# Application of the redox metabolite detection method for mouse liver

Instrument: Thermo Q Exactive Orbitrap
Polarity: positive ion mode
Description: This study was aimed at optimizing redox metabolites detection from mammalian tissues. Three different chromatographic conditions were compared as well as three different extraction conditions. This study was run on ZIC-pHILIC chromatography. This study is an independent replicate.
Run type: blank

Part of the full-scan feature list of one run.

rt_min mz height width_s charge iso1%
1.57 128.953 4.4e5 15 - -
1.57 287.221 2.8e4 53 - -
1.62 74.096 1.1e7 9 - -
1.67 74.096 1.1e7 9 - -
1.67 332.999 3.5e4 350 - -
1.67 362.210 3.1e4 44 - -
1.67 122.060 2.7e4 69 - -
1.72 201.233 2.8e4 27 - -
1.78 872.767 3.2e4 84 - -
1.80 554.175 1.2e5 9 1 43
1.80 702.212 1.2e5 9 1 62
1.80 776.230 8.8e4 8 - -
1.80 924.269 5.0e4 6 - -
1.80 778.230 4.4e4 8 - -
1.80 179.997 3.0e4 50 - -
1.83 371.101 1.5e5 11 1 36
1.83 628.194 1.3e5 9 1 47
1.83 463.130 7.5e4 9 - -
1.83 850.249 5.8e4 6 1 78
1.83 480.157 3.8e4 11 - -
1.83 125.096 2.9e4 50 - -
1.83 539.163 2.7e4 11 - -
1.85 610.183 1.5e5 27 1 50
1.85 223.063 1.0e5 14 - -
1.85 684.202 9.7e4 20 1 60
1.85 445.120 6.7e4 14 - -
1.85 190.071 4.0e4 11 - -
1.85 279.180 2.9e4 44 - -
1.88 74.096 9.4e6 32 - -
1.88 297.082 8.2e4 12 - -
1.88 389.111 6.4e4 11 - -
1.93 758.220 5.4e4 30 1 68
1.93 686.200 4.3e4 35 - -
1.93 444.404 3.0e4 42 - -
1.95 128.953 4.6e5 21 - -
1.95 832.239 3.6e4 35 - -
1.95 197.154 2.9e4 81 - -
1.98 237.196 3.0e5 88 1 19
1.98 169.086 4.4e4 14 - -
1.98 417.376 3.1e4 89 - -
